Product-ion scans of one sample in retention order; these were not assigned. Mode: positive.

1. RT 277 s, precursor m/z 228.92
strong [above 20% of base peak]:
210.95, 146.78, 128.83, 192.94
medium [5-20%]:
210.26, 110.94, 140.90, 100.91, 128.20, 82.79
weak [below 5%]:
163.15, 214.67, 228.82, 209.31, 175.21, 145.18, 117.93, 154.93

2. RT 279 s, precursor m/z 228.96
strong [above 20% of base peak]:
210.86, 146.81, 128.80
medium [5-20%]:
192.99, 140.87, 110.85
weak [below 5%]:
100.98, 128.14, 214.81, 82.99, 70.84, 209.60, 228.82, 145.86

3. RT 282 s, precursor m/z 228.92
strong [above 20% of base peak]:
210.91, 146.77, 128.78
medium [5-20%]:
193.00, 110.97, 140.88, 82.87
weak [below 5%]:
142.26, 126.80, 173.05, 146.03, 184.91, 70.87, 229.01, 169.41, 206.72, 218.69, 181.03

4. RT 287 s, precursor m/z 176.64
strong [above 20% of base peak]:
158.92, 176.70
medium [5-20%]:
158.04, 134.88, 173.67, 143.80, 148.79
weak [below 5%]:
153.05, 148.05, 121.11, 165.71, 119.13, 116.12, 79.22, 130.99, 134.10

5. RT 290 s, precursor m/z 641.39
strong [above 20% of base peak]:
588.09, 567.74, 547.77, 482.69, 641.55, 592.75, 514.02, 623.63
medium [5-20%]:
568.41, 594.66, 620.86, 577.33, 585.25
weak [below 5%]:
611.77

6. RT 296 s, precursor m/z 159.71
strong [above 20% of base peak]:
128.88, 146.65, 114.70, 88.83, 130.89, 96.81, 141.84, 135.19, 159.62, 148.69, 106.92
medium [5-20%]:
112.04, 147.45, 129.73, 116.87, 79.06, 125.53, 71.00

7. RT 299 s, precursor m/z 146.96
strong [above 20% of base peak]:
128.82
medium [5-20%]:
146.83, 105.24, 91.21
weak [below 5%]:
136.08, 137.16, 118.91, 127.83, 73.63

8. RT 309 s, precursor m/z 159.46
strong [above 20% of base peak]:
88.79, 128.84, 131.08, 141.34, 146.72, 114.68, 116.99, 131.94
medium [5-20%]:
135.95, 123.82, 153.59, 157.46, 50.25, 81.04, 115.44, 89.92, 125.22, 107.82

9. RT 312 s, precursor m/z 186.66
strong [above 20% of base peak]:
163.70, 181.52, 128.86, 135.75, 172.66
medium [5-20%]:
146.59, 168.94, 158.95, 162.99, 160.92, 114.83, 148.37, 88.75, 159.85, 154.82, 112.84, 153.52, 80.94

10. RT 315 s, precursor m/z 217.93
strong [above 20% of base peak]:
200.89
medium [5-20%]:
188.98, 199.04, 194.29, 218.30, 193.49, 190.12, 201.89, 160.72
weak [below 5%]:
133.12, 145.29, 142.93, 172.27, 199.68, 112.06, 134.86, 162.70, 146.92

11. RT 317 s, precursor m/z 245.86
strong [above 20% of base peak]:
228.97
medium [5-20%]:
228.14, 218.32, 226.78, 189.13, 233.99, 245.47, 161.03, 156.12, 105.00, 219.35
weak [below 5%]:
146.04, 172.30, 190.87, 222.55, 131.17, 171.04, 183.03

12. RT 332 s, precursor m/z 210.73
strong [above 20% of base peak]:
192.90, 182.98, 69.98, 194.05, 85.93, 167.00
medium [5-20%]:
140.98, 126.97, 155.02, 165.16, 175.03, 70.98, 128.93, 138.14, 147.07, 157.20, 210.89, 124.39

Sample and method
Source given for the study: lichen-associated bacterial communities
Instrument: Ion trap LC/MS Thermo
Preparation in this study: Bacterial extracts analysed by LC-MS on a Thermo ion trap instrument in positive ionisation mode.
This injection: method: positive mode, ion trap LC-MS
Data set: lichen-associated bacterial communities extracts positive mode
